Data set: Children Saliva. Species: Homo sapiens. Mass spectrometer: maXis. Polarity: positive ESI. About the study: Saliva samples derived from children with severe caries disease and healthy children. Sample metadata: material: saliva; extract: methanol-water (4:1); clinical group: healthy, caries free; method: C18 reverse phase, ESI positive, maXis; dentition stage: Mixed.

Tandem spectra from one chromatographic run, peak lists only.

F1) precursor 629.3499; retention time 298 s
50-100%:
283.1526, 207.0979, 315.1828
15-50%:
177.0848, 253.1462, 285.1570, 403.0518, 503.0845, 345.1727
4-15%:
399.2368, 301.1625, 445.9002, 225.1087, 284.1692

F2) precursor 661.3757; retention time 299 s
50-100%:
315.1766, 283.1507
15-50%:
207.0979, 177.0885
4-15%:
316.1780, 284.1514, 253.1402, 629.3431
0-4%:
301.1629

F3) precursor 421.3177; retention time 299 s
50-100%:
376.2609, 421.3159
15-50%:
377.2631
4-15%:
313.2002, 302.1848, 175.0903, 210.9294, 246.2247, 250.1791, 419.2280, 283.1478, 337.1921, 375.2469, 359.2111

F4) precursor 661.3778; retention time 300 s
50-100%:
315.1735, 283.1471, 177.0857
15-50%:
207.1055, 284.1594, 630.3437, 609.6345, 316.1596, 563.5027
4-15%:
285.1605, 482.0444, 586.2419, 425.2782, 179.0659

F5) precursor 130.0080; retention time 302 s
50-100%:
113.0587
15-50%:
130.0062, 110.9055

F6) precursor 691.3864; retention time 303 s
50-100%:
283.1503, 315.1799
15-50%:
207.0984, 345.1852, 177.0869, 313.1628, 284.1535
4-15%:
346.1954, 359.2063, 597.3135, 269.1406, 239.1256, 673.3789, 237.1071

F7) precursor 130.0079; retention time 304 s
50-100%:
130.0102
4-15%:
113.9632

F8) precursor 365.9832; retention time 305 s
50-100%:
167.0230, 213.1380, 278.9286, 155.0480, 183.0796, 109.1040, 230.1144, 318.8951, 273.0067, 260.2108, 341.1576, 234.9464
15-50%:
363.2185, 234.0482

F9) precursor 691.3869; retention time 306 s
50-100%:
345.1880, 283.1505, 315.1763, 207.0990
15-50%:
177.0886, 346.1923, 208.0974
4-15%:
316.1775, 253.1433, 284.1537, 627.3298, 301.1584, 659.3550, 629.3376

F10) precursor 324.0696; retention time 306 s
50-100%:
225.1477, 307.2182, 121.0249, 280.8008, 211.0775

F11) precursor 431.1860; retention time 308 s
50-100%:
177.0866
15-50%:
283.1573, 207.0991, 137.0879, 401.2602, 217.0156, 228.1202, 425.0562
4-15%:
301.1768, 167.0153, 228.0607, 345.2346, 204.1531, 326.2024

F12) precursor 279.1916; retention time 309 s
50-100%:
279.1894
15-50%:
216.9377, 263.2354, 181.1277, 151.0326, 277.1114, 263.2096, 265.1758
4-15%:
112.0842

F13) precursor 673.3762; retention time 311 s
50-100%:
283.1492, 207.0986, 177.0901, 359.2062
15-50%:
673.3730, 284.1556
4-15%:
253.1375, 377.2126, 208.1076, 360.1990, 437.1999, 283.1913, 437.3002, 378.2147

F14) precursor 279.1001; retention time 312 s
50-100%:
237.9401, 159.1134, 239.1630, 162.0112, 222.1527, 135.0780

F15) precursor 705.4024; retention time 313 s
50-100%:
359.2016, 673.3733, 283.1509, 207.0985, 177.0873
15-50%:
674.3741, 360.2054, 377.2121
4-15%:
284.1506, 208.0950, 253.1392, 329.1935, 675.3802
0-4%:
644.0104

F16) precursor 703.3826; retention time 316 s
50-100%:
283.1514, 207.0990
15-50%:
359.2032, 177.0900, 284.1538, 703.3881, 253.1323
4-15%:
253.1595, 329.1797, 241.0135, 675.3865, 208.0958, 226.0987, 532.0419

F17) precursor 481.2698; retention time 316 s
50-100%:
177.0893
15-50%:
207.1003, 225.1063, 301.1615, 283.1617, 329.1961, 396.2198, 355.1533, 446.1917, 379.2014, 194.0827, 239.1174, 252.0376, 99.9871

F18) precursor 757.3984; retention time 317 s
50-100%:
695.3682, 546.7137, 653.1451, 727.4314, 445.2306
15-50%:
381.1809, 375.0622, 699.0569, 177.0887, 664.2977, 206.0294, 507.3462, 339.1688, 436.8517

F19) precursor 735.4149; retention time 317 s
50-100%:
283.1513, 703.3893, 359.2034, 207.0992, 177.0882
15-50%:
704.4005, 360.2057
4-15%:
377.2151, 329.1908, 673.3792, 284.1556, 178.0882, 208.0947, 360.2568

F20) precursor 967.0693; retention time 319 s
50-100%:
922.0135
15-50%:
923.0089
4-15%:
453.9445, 789.9957, 924.0223, 281.2207, 257.9274, 837.1327, 773.9494, 692.1073, 348.8559, 209.0783, 602.8380, 717.6333

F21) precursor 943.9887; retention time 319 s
50-100%:
943.9876
15-50%:
207.0866, 437.1204, 922.9850, 580.5504, 782.9110, 486.8658, 597.7819, 429.0281
4-15%:
509.0257, 787.0530, 643.9401, 441.0491, 607.1688

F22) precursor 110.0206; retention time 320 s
50-100%:
90.0079, 87.0054, 110.0185
15-50%:
86.0019, 99.0131, 99.1043
4-15%:
83.1118, 98.8915, 98.9602

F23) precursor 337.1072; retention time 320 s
50-100%:
337.1038
4-15%:
294.2423, 286.8900, 331.2147, 302.0396, 187.0645, 204.0494, 319.2852, 320.2484
0-4%:
335.2191, 253.1605

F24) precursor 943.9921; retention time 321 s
50-100%:
943.9953
4-15%:
809.8416, 887.8024, 720.0904, 832.1409, 303.1577, 738.8625, 592.8091, 397.1317, 326.9756, 725.2318, 540.6634, 655.6211, 575.0490

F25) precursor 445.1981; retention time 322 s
50-100%:
445.1982
4-15%:
187.0191, 405.1463, 263.0302, 170.0817, 229.0457, 414.1992, 429.1871, 214.1645, 410.9512, 382.9288, 227.0427
0-4%:
406.9781, 342.9334

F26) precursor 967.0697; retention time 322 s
50-100%:
922.0130
15-50%:
923.0114
4-15%:
321.9272, 911.5258, 208.0905, 305.2226, 811.9698, 565.9629, 469.9361, 846.0034, 245.1045, 677.9600, 227.9279, 439.9915

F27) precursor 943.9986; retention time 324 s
50-100%:
943.9941
15-50%:
168.1838, 210.0725, 759.1617, 217.9871, 724.6984, 463.0047, 906.7682, 883.8927, 267.0815, 367.4548, 347.8276, 391.0063, 889.8252

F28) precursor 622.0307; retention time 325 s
50-100%:
622.0306
4-15%:
540.0059, 265.9415, 229.9184, 579.6935, 331.9594, 351.9541, 289.1391
0-4%:
477.9929, 500.2832, 370.9511, 475.9920, 542.0032, 513.1426

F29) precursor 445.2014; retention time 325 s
50-100%:
445.1970
4-15%:
359.2419, 163.0177, 443.2882, 187.0235, 333.1616, 225.0168, 412.8311, 378.9689, 230.0538, 331.2081, 341.1045, 340.0134, 374.1491

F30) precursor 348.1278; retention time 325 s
50-100%:
348.1228
4-15%:
99.9870, 330.2419, 283.2610
